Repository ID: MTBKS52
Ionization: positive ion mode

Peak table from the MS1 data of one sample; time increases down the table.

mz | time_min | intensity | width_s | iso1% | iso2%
540.545 | 14.51 | 9.1e0 | 5 | - | -
582.596 | 14.51 | 8.1e0 | 4 | - | -
607.605 | 14.51 | 8.0e0 | 3 | - | -
367.204 | 14.52 | 1.2e1 | 5 | - | -
144.987 | 14.53 | 2.0e1 | 10 | - | -
313.913 | 14.53 | 1.5e1 | 5 | - | -
618.607 | 14.53 | 8.1e0 | 6 | - | -
113.518 | 14.53 | 6.1e0 | 5 | - | -
271.100 | 14.54 | 1.4e1 | 4 | - | -
664.685 | 14.54 | 5.1e0 | 5 | - | -
311.267 | 14.54 | 3.3e1 | 9 | - | -
300.982 | 14.54 | 1.2e1 | 6 | - | -
594.605 | 14.54 | 1.0e1 | 8 | - | -
505.255 | 14.55 | 2.9e1 | 6 | - | -
182.191 | 14.55 | 9.4e0 | 3 | - | -
495.475 | 14.55 | 5.8e0 | 6 | - | -
223.995 | 14.57 | 4.7e1 | 4 | - | -
541.205 | 14.58 | 3.7e1 | 9 | - | -
100.962 | 14.58 | 1.5e1 | 5 | - | -
114.018 | 14.58 | 9.1e0 | 3 | - | -
602.584 | 14.59 | 5.1e0 | 3 | - | -
311.262 | 14.60 | 3.1e1 | 5 | - | -
224.997 | 14.60 | 1.2e1 | 2 | - | -
632.621 | 14.60 | 1.0e1 | 6 | - | -
257.276 | 14.60 | 9.1e0 | 6 | - | -
588.577 | 14.60 | 7.1e0 | 4 | - | -
201.019 | 14.60 | 5.1e0 | 4 | - | -
535.522 | 14.60 | 5.1e0 | 6 | - | -
539.202 | 14.60 | 4.3e1 | 12 | - | -
241.890 | 14.60 | 3.1e1 | 5 | - | -
302.981 | 14.60 | 1.8e1 | 10 | - | -
468.459 | 14.62 | 1.4e1 | 11 | - | -
270.603 | 14.62 | 1.0e1 | 4 | - | -
663.680 | 14.62 | 5.1e0 | 5 | - | -
182.198 | 14.63 | 7.1e0 | 4 | - | -
550.537 | 14.64 | 1.6e1 | 5 | - | -
109.520 | 14.64 | 5.4e0 | 5 | - | -
507.289 | 14.65 | 1.9e1 | 3 | - | -
313.914 | 14.65 | 1.9e1 | 5 | - | -
534.503 | 14.65 | 1.4e1 | 4 | - | -
648.661 | 14.65 | 1.3e1 | 5 | - | -
624.627 | 14.65 | 8.1e0 | 3 | - | -
927.262 | 14.65 | 7.1e0 | 4 | - | -
579.581 | 14.65 | 6.1e0 | 3 | - | -
113.021 | 14.65 | 3.3e1 | 8 | - | -
687.158 | 14.65 | 7.1e0 | 4 | - | -
538.543 | 14.66 | 1.4e1 | 3 | - | -
608.623 | 14.66 | 1.4e1 | 6 | - | -
438.397 | 14.66 | 5.3e0 | 5 | - | -
510.502 | 14.67 | 1.6e1 | 5 | - | -
360.113 | 14.67 | 5.1e0 | 5 | - | -
645.606 | 14.67 | 5.1e0 | 4 | - | -
183.966 | 14.68 | 1.6e1 | 4 | - | -
154.969 | 14.68 | 1.5e1 | 6 | - | -
182.192 | 14.68 | 8.1e0 | 5 | - | -
271.608 | 14.68 | 6.1e0 | 3 | - | -
179.990 | 14.68 | 6.1e0 | 5 | - | -
509.473 | 14.69 | 1.0e1 | 3 | - | -
142.991 | 14.70 | 2.5e1 | 3 | - | -
113.967 | 14.70 | 2.2e1 | 6 | - | -
498.502 | 14.70 | 1.2e1 | 7 | - | -
101.511 | 14.71 | 1.5e1 | 6 | - | -
440.440 | 14.71 | 7.1e0 | 5 | - | -
660.644 | 14.71 | 6.0e0 | 3 | - | -
113.017 | 14.71 | 3.6e1 | 7 | - | -
672.634 | 14.71 | 7.1e0 | 4 | - | -
466.265 | 14.72 | 1.9e1 | 3 | - | -
117.963 | 14.72 | 1.5e1 | 3 | - | -
548.509 | 14.72 | 1.5e1 | 5 | - | -
479.463 | 14.72 | 8.1e0 | 4 | - | -
512.492 | 14.72 | 7.1e0 | 5 | - | -
564.551 | 14.73 | 2.0e1 | 5 | - | -
482.457 | 14.73 | 1.6e1 | 4 | - | -
507.494 | 14.73 | 7.3e0 | 4 | - | -
109.524 | 14.73 | 6.1e0 | 7 | - | -
518.482 | 14.74 | 1.6e1 | 7 | - | -
632.608 | 14.74 | 1.4e1 | 3 | - | -
153.958 | 14.74 | 8.2e0 | 3 | - | -
186.986 | 14.75 | 3.9e1 | 12 | - | -
546.507 | 14.76 | 1.5e1 | 9 | - | -
606.605 | 14.76 | 1.4e1 | 5 | - | -
496.484 | 14.76 | 1.9e1 | 5 | - | -
137.972 | 14.76 | 1.3e1 | 7 | - | -
478.446 | 14.76 | 6.1e0 | 5 | - | -
138.976 | 14.77 | 2.2e1 | 7 | - | -
616.574 | 14.77 | 1.3e1 | 3 | - | -
567.572 | 14.77 | 1.0e1 | 5 | - | -
125.972 | 14.77 | 1.0e1 | 7 | - | -
524.520 | 14.78 | 1.8e1 | 6 | - | -
113.513 | 14.78 | 7.1e0 | 4 | - | -
186.989 | 14.79 | 4.0e1 | 4 | - | -
241.890 | 14.79 | 3.0e1 | 6 | - | -
534.508 | 14.79 | 2.0e1 | 9 | - | -
526.422 | 14.79 | 6.1e0 | 6 | - | -
110.523 | 14.79 | 6.1e0 | 5 | - | -
610.636 | 14.80 | 2.0e1 | 6 | - | -
539.199 | 14.80 | 1.8e1 | 7 | - | -
137.967 | 14.80 | 1.7e1 | 4 | - | -
338.349 | 14.80 | 1.6e1 | 6 | - | -
504.472 | 14.80 | 1.4e1 | 4 | - | -
146.989 | 14.80 | 1.0e1 | 6 | - | -
522.509 | 14.81 | 2.1e1 | 5 | - | -
207.024 | 14.81 | 6.1e0 | 5 | - | -
690.685 | 14.81 | 5.1e0 | 4 | - | -
115.968 | 14.82 | 3.2e1 | 12 | - | -
508.485 | 14.82 | 2.2e1 | 6 | - | -
313.918 | 14.82 | 1.8e1 | 8 | - | -
498.507 | 14.82 | 1.2e1 | 4 | - | -
555.572 | 14.82 | 5.1e0 | 5 | - | -
518.478 | 14.83 | 1.4e1 | 5 | - | -
241.894 | 14.84 | 3.4e1 | 12 | - | -
552.553 | 14.84 | 2.0e1 | 5 | - | -
604.590 | 14.84 | 1.6e1 | 4 | - | -
102.089 | 14.84 | 6.1e0 | 6 | - | -
506.480 | 14.85 | 2.4e1 | 9 | - | -
622.628 | 14.85 | 1.6e1 | 6 | - | -
634.617 | 14.85 | 1.4e1 | 3 | - | -
639.162 | 14.85 | 1.0e1 | 8 | - | -
114.015 | 14.85 | 9.8e0 | 4 | - | -
165.989 | 14.86 | 2.6e1 | 5 | - | -
586.532 | 14.86 | 1.0e1 | 6 | - | -
285.923 | 14.86 | 6.8e0 | 2 | - | -
111.797 | 14.86 | 5.1e0 | 3 | - | -
145.959 | 14.87 | 3.8e1 | 8 | - | -
520.497 | 14.87 | 2.9e1 | 5 | - | -
676.661 | 14.87 | 1.1e1 | 6 | - | -
588.566 | 14.87 | 1.0e1 | 5 | - | -
596.625 | 14.87 | 2.4e1 | 2 | - | -
113.523 | 14.88 | 1.0e1 | 13 | - | -
546.489 | 14.89 | 1.9e1 | 3 | - | -
541.210 | 14.89 | 1.7e1 | 4 | - | -
117.965 | 14.89 | 1.6e1 | 5 | - | -
146.980 | 14.89 | 1.4e1 | 5 | - | -
101.966 | 14.89 | 9.5e0 | 6 | - | -
137.971 | 14.90 | 1.8e1 | 6 | - | -
464.432 | 14.90 | 1.2e1 | 6 | - | -
507.275 | 14.91 | 2.1e1 | 6 | - | -
608.618 | 14.91 | 2.0e1 | 5 | - | -
154.965 | 14.91 | 1.2e1 | 6 | - | -
645.641 | 14.91 | 1.0e1 | 6 | - | -
495.471 | 14.91 | 1.0e1 | 5 | - | -
195.997 | 14.91 | 8.1e0 | 5 | - | -
562.542 | 14.92 | 2.0e1 | 5 | - | -
532.477 | 14.92 | 1.7e1 | 5 | - | -
550.540 | 14.93 | 2.7e1 | 10 | - | -
564.554 | 14.93 | 2.0e1 | 6 | - | -
182.194 | 14.93 | 1.0e1 | 3 | - | -
178.993 | 14.93 | 1.4e1 | 6 | - | -
140.966 | 14.93 | 1.3e1 | 4 | - | -
592.580 | 14.94 | 2.1e1 | 4 | - | -
560.524 | 14.94 | 1.9e1 | 3 | - | -
102.130 | 14.94 | 1.4e1 | 16 | - | -
478.448 | 14.94 | 1.1e1 | 5 | - | -
522.514 | 14.95 | 2.2e1 | 6 | - | -
494.471 | 14.95 | 2.0e1 | 11 | 68 | -
574.534 | 14.95 | 1.7e1 | 7 | - | -
313.283 | 14.96 | 4.5e1 | 7 | - | -
520.506 | 14.96 | 2.4e1 | 5 | - | -
524.541 | 14.96 | 2.2e1 | 4 | - | -
541.213 | 14.97 | 2.2e1 | 4 | - | -
630.595 | 14.97 | 1.3e1 | 6 | - | -
619.605 | 14.97 | 1.1e1 | 5 | - | -
586.531 | 14.97 | 8.8e0 | 3 | - | -
591.557 | 14.97 | 8.3e0 | 4 | - | -
284.920 | 14.98 | 4.3e1 | 30 | - | -
606.599 | 14.98 | 2.5e1 | 9 | - | -
468.464 | 14.98 | 1.7e1 | 4 | - | -
547.519 | 14.98 | 8.1e0 | 7 | - | -
337.176 | 14.99 | 2.1e1 | 4 | - | -
156.995 | 14.99 | 2.0e1 | 3 | - | -
484.493 | 14.99 | 1.6e1 | 8 | - | -
466.457 | 14.99 | 1.4e1 | 6 | - | -
110.520 | 14.99 | 8.8e0 | 5 | - | -
660.638 | 15.00 | 1.5e1 | 6 | - | -
163.997 | 15.00 | 1.2e1 | 5 | - | -
112.119 | 15.00 | 7.6e0 | 6 | - | -
508.490 | 15.01 | 2.6e1 | 4 | - | -
604.585 | 15.01 | 2.5e1 | 5 | 40 | -
580.210 | 15.01 | 1.1e1 | 5 | - | -
109.521 | 15.01 | 9.1e0 | 14 | - | -
717.207 | 15.01 | 5.1e0 | 5 | - | -
580.592 | 15.02 | 2.6e1 | 10 | - | -
254.917 | 15.02 | 1.5e1 | 3 | - | -
558.504 | 15.02 | 1.5e1 | 4 | - | -
124.968 | 15.02 | 1.1e1 | 7 | - | -
172.990 | 15.02 | 1.1e1 | 3 | - | -
524.536 | 15.03 | 2.6e1 | 3 | - | -
574.541 | 15.03 | 2.2e1 | 5 | - | -
610.620 | 15.03 | 1.9e1 | 4 | - | -
577.561 | 15.03 | 1.4e1 | 4 | - | -
113.967 | 15.04 | 4.0e1 | 9 | - | -
562.536 | 15.04 | 2.0e1 | 6 | - | -
494.819 | 15.04 | 1.9e1 | 11 | - | -
113.520 | 15.04 | 1.8e1 | 3 | - | -
652.658 | 15.04 | 1.0e1 | 5 | - | -
149.029 | 15.04 | 7.1e0 | 5 | - | -
506.468 | 15.04 | 2.4e1 | 11 | - | -
596.605 | 15.04 | 1.9e1 | 3 | - | -
591.577 | 15.04 | 1.4e1 | 5 | - | -
551.534 | 15.04 | 1.3e1 | 4 | - | -
142.996 | 15.06 | 3.4e1 | 12 | - | -
514.525 | 15.06 | 8.8e0 | 4 | - | -
389.812 | 15.06 | 8.1e0 | 4 | - | -
245.885 | 15.07 | 4.2e1 | 14 | - | -
526.533 | 15.07 | 2.4e1 | 5 | - | -
523.519 | 15.07 | 1.6e1 | 5 | - | -
550.531 | 15.08 | 3.8e1 | 5 | - | -
313.913 | 15.08 | 3.2e1 | 5 | - | -
592.592 | 15.08 | 2.8e1 | 6 | - | -
286.914 | 15.08 | 2.4e1 | 8 | - | -
588.561 | 15.08 | 2.2e1 | 13 | - | -
111.283 | 15.08 | 1.4e1 | 9 | - | -
404.821 | 15.08 | 8.1e0 | 3 | - | -
146.987 | 15.09 | 2.6e1 | 15 | - | -
498.496 | 15.09 | 2.2e1 | 5 | - | -
101.967 | 15.09 | 1.6e1 | 6 | - | -
579.558 | 15.09 | 1.3e1 | 7 | - | -
548.522 | 15.10 | 2.9e1 | 12 | - | -
520.491 | 15.10 | 2.4e1 | 7 | - | -
102.094 | 15.10 | 1.0e1 | 4 | - | -
114.020 | 15.11 | 2.8e1 | 28 | - | -
604.586 | 15.11 | 2.7e1 | 5 | - | -
156.997 | 15.11 | 2.6e1 | 9 | - | -
600.547 | 15.11 | 1.6e1 | 6 | - | -
508.493 | 15.12 | 3.1e1 | 4 | - | -
313.279 | 15.12 | 3.1e1 | 8 | - | -
650.678 | 15.12 | 2.2e1 | 3 | - | -
518.480 | 15.12 | 1.8e1 | 4 | - | -
167.991 | 15.12 | 1.5e1 | 11 | - | -
178.998 | 15.12 | 1.5e1 | 4 | - | -
105.960 | 15.12 | 1.1e1 | 11 | - | -
188.978 | 15.12 | 1.1e1 | 6 | - | -
137.969 | 15.13 | 2.6e1 | 5 | - | -
154.979 | 15.13 | 2.0e1 | 7 | - | -
597.619 | 15.13 | 2.0e1 | 6 | - | -
544.487 | 15.13 | 1.6e1 | 6 | - | -
470.474 | 15.13 | 1.3e1 | 3 | - | -
496.496 | 15.14 | 3.4e1 | 9 | - | -
286.909 | 15.14 | 2.9e1 | 5 | - | -
602.591 | 15.14 | 2.2e1 | 5 | - | -
185.989 | 15.14 | 2.1e1 | 7 | - | -
241.890 | 15.15 | 4.3e1 | 8 | - | -
101.013 | 15.15 | 4.1e1 | 38 | - | -
137.972 | 15.15 | 2.5e1 | 12 | - | -
632.619 | 15.15 | 2.5e1 | 7 | - | -
100.962 | 15.15 | 2.4e1 | 7 | - | -
645.624 | 15.15 | 1.2e1 | 4 | - | -
535.524 | 15.15 | 1.7e1 | 4 | - | -
452.422 | 15.15 | 1.2e1 | 5 | - | -
102.133 | 15.16 | 1.8e1 | 9 | - | -
525.528 | 15.16 | 1.6e1 | 4 | - | -
690.667 | 15.16 | 1.5e1 | 3 | - | -
635.649 | 15.16 | 1.5e1 | 4 | - | -
658.648 | 15.16 | 1.4e1 | 5 | - | -
562.541 | 15.17 | 3.3e1 | 6 | 52 | -
304.902 | 15.17 | 1.6e1 | 6 | - | -
125.970 | 15.17 | 1.3e1 | 4 | - | -
245.887 | 15.18 | 4.3e1 | 6 | - | -
540.556 | 15.18 | 3.5e1 | 9 | - | -
576.552 | 15.18 | 3.2e1 | 7 | - | -
558.510 | 15.18 | 1.6e1 | 7 | - | -
535.509 | 15.18 | 1.6e1 | 12 | - | -
165.994 | 15.19 | 4.3e1 | 15 | - | -
508.493 | 15.19 | 3.4e1 | 3 | - | -
256.919 | 15.19 | 2.7e1 | 8 | - | -
103.959 | 15.19 | 2.0e1 | 4 | - | -
616.592 | 15.19 | 1.7e1 | 3 | - | -
702.680 | 15.19 | 1.0e1 | 4 | - | -
504.448 | 15.19 | 9.1e0 | 4 | - | -
522.505 | 15.20 | 4.3e1 | 13 | - | -
492.472 | 15.20 | 1.6e1 | 3 | - | -
124.969 | 15.20 | 1.6e1 | 11 | - | -
102.511 | 15.20 | 1.4e1 | 6 | - | -
149.027 | 15.20 | 1.1e1 | 4 | - | -
534.517 | 15.21 | 3.8e1 | 5 | - | -
546.509 | 15.21 | 2.4e1 | 6 | - | -
638.659 | 15.21 | 1.8e1 | 6 | - | -
539.544 | 15.21 | 1.7e1 | 5 | - | -
289.896 | 15.21 | 7.1e0 | 6 | - | -
508.484 | 15.22 | 3.0e1 | 7 | - | -
636.646 | 15.22 | 2.4e1 | 5 | - | -
163.995 | 15.22 | 1.8e1 | 18 | - | -
185.987 | 15.22 | 1.6e1 | 6 | - | -
534.506 | 15.23 | 3.5e1 | 6 | - | -
113.519 | 15.23 | 1.7e1 | 9 | - | -
568.581 | 15.24 | 2.5e1 | 4 | - | -
624.648 | 15.24 | 2.1e1 | 7 | - | -
258.897 | 15.24 | 2.1e1 | 5 | - | -
660.641 | 15.24 | 1.9e1 | 6 | - | -
146.981 | 15.25 | 3.4e1 | 5 | - | -
518.470 | 15.25 | 1.5e1 | 4 | - | -
207.023 | 15.25 | 1.3e1 | 6 | - | -
101.972 | 15.25 | 1.1e1 | 7 | - | -
647.638 | 15.25 | 1.1e1 | 4 | - | -
514.542 | 15.25 | 1.1e1 | 4 | - | -
524.524 | 15.25 | 4.3e1 | 8 | - | -
338.345 | 15.25 | 2.6e1 | 12 | - | -
686.674 | 15.25 | 1.4e1 | 4 | - | -
549.508 | 15.25 | 1.4e1 | 3 | - | -
703.695 | 15.25 | 1.0e1 | 2 | - | -
594.595 | 15.26 | 2.8e1 | 4 | - | -
644.628 | 15.26 | 2.0e1 | 5 | - | -
482.464 | 15.26 | 2.0e1 | 5 | - | -
158.973 | 15.27 | 1.7e1 | 3 | - | -
628.598 | 15.27 | 1.3e1 | 6 | - | -
541.561 | 15.27 | 1.2e1 | 7 | - | -
125.971 | 15.27 | 1.0e1 | 4 | - | -
566.565 | 15.28 | 3.8e1 | 5 | - | -
313.910 | 15.28 | 3.4e1 | 11 | - | -
590.571 | 15.28 | 3.3e1 | 10 | - | -
484.491 | 15.28 | 1.9e1 | 5 | - | -
620.616 | 15.29 | 3.8e1 | 18 | - | -
608.613 | 15.29 | 3.3e1 | 7 | - | -
596.613 | 15.29 | 2.7e1 | 4 | - | -
590.562 | 15.29 | 2.3e1 | 3 | - | -
553.560 | 15.29 | 1.8e1 | 5 | - | -
569.604 | 15.29 | 1.8e1 | 5 | - | -
339.357 | 15.29 | 9.4e0 | 6 | - | -
101.511 | 15.30 | 4.5e1 | 37 | - | -
522.515 | 15.30 | 4.4e1 | 5 | - | -
564.553 | 15.30 | 4.4e1 | 16 | - | -
138.984 | 15.30 | 4.3e1 | 10 | - | -
579.565 | 15.30 | 2.7e1 | 5 | - | -
634.626 | 15.30 | 2.6e1 | 6 | - | -
600.568 | 15.30 | 2.2e1 | 6 | - | -
117.963 | 15.30 | 2.1e1 | 9 | - | -
521.501 | 15.30 | 2.0e1 | 3 | - | -
570.590 | 15.30 | 1.5e1 | 4 | - | -
507.278 | 15.30 | 1.3e1 | 5 | - | -
295.899 | 15.30 | 1.1e1 | 5 | - | -
286.913 | 15.31 | 2.8e1 | 5 | - | -
547.512 | 15.31 | 1.8e1 | 3 | - | -
178.993 | 15.31 | 1.7e1 | 3 | - | -
466.396 | 15.31 | 1.0e1 | 4 | - | -
149.029 | 15.31 | 1.0e1 | 8 | - | -
165.996 | 15.31 | 4.2e1 | 11 | - | -
136.025 | 15.31 | 1.2e1 | 5 | - | -
510.504 | 15.32 | 4.7e1 | 15 | 32 | -
536.520 | 15.32 | 4.4e1 | 7 | - | -
512.513 | 15.32 | 2.9e1 | 5 | - | -
588.546 | 15.32 | 2.5e1 | 5 | - | -
658.629 | 15.32 | 2.2e1 | 7 | - | -
664.690 | 15.32 | 2.1e1 | 6 | - | -
102.508 | 15.32 | 1.2e1 | 3 | - | -
684.635 | 15.32 | 1.2e1 | 4 | - | -
550.546 | 15.33 | 3.9e1 | 10 | - | -
538.531 | 15.33 | 3.7e1 | 3 | - | -
302.902 | 15.34 | 1.9e1 | 4 | - | -
102.092 | 15.34 | 1.6e1 | 7 | - | -
698.666 | 15.34 | 1.3e1 | 4 | - | -
241.893 | 15.36 | 4.5e1 | 10 | - | -
526.536 | 15.36 | 3.9e1 | 19 | - | -
540.553 | 15.36 | 3.4e1 | 3 | - | -
660.653 | 15.36 | 3.0e1 | 9 | - | -
553.567 | 15.36 | 1.9e1 | 4 | - | -
172.980 | 15.36 | 9.2e0 | 5 | - | -
624.630 | 15.36 | 2.3e1 | 5 | - | -
110.524 | 15.36 | 2.0e1 | 6 | - | -
622.622 | 15.37 | 3.2e1 | 8 | - | -
453.791 | 15.37 | 3.2e1 | 14 | - | -
579.587 | 15.37 | 2.3e1 | 4 | - | -
182.199 | 15.37 | 1.8e1 | 7 | - | -
672.644 | 15.37 | 1.7e1 | 5 | - | -
112.967 | 15.37 | 1.0e1 | 5 | - | -
391.278 | 15.37 | 6.1e0 | 3 | - | -
566.566 | 15.38 | 3.8e1 | 3 | - | -
539.547 | 15.38 | 3.4e1 | 9 | - | -
632.616 | 15.38 | 2.8e1 | 3 | - | -
586.535 | 15.38 | 2.4e1 | 6 | - | -
663.665 | 15.38 | 1.3e1 | 6 | - | -
566.577 | 15.39 | 4.3e1 | 3 | - | -
596.618 | 15.39 | 3.0e1 | 4 | - | -
496.495 | 15.39 | 2.9e1 | 8 | - | -
567.566 | 15.39 | 2.3e1 | 9 | - | -
142.999 | 15.40 | 3.7e1 | 3 | - | -
602.570 | 15.40 | 2.4e1 | 4 | - | -
300.900 | 15.40 | 2.2e1 | 3 | - | -
494.821 | 15.40 | 1.9e1 | 4 | - | -
470.488 | 15.40 | 1.8e1 | 7 | - | -
676.675 | 15.40 | 1.7e1 | 6 | - | -
136.028 | 15.40 | 1.2e1 | 4 | - | -
113.520 | 15.40 | 1.2e1 | 6 | - | -
102.511 | 15.40 | 1.0e1 | 6 | - | -
496.489 | 15.41 | 2.7e1 | 6 | - | -
582.606 | 15.41 | 2.4e1 | 6 | - | -
558.500 | 15.41 | 2.2e1 | 6 | - | -
549.532 | 15.41 | 1.8e1 | 8 | - | -
100.964 | 15.41 | 1.8e1 | 12 | - | -
629.578 | 15.41 | 1.2e1 | 3 | - | -
522.510 | 15.42 | 4.3e1 | 8 | - | -
634.638 | 15.42 | 3.3e1 | 5 | - | -
224.996 | 15.42 | 2.5e1 | 10 | - | -
607.603 | 15.42 | 2.2e1 | 4 | - | -
156.993 | 15.42 | 1.7e1 | 4 | - | -
617.599 | 15.42 | 1.5e1 | 3 | - | -
452.433 | 15.42 | 9.4e0 | 7 | - | -
533.475 | 15.42 | 9.1e0 | 4 | - | -
618.603 | 15.42 | 3.7e1 | 6 | - | -
662.647 | 15.42 | 2.4e1 | 6 | - | -
633.622 | 15.42 | 2.1e1 | 5 | - | -
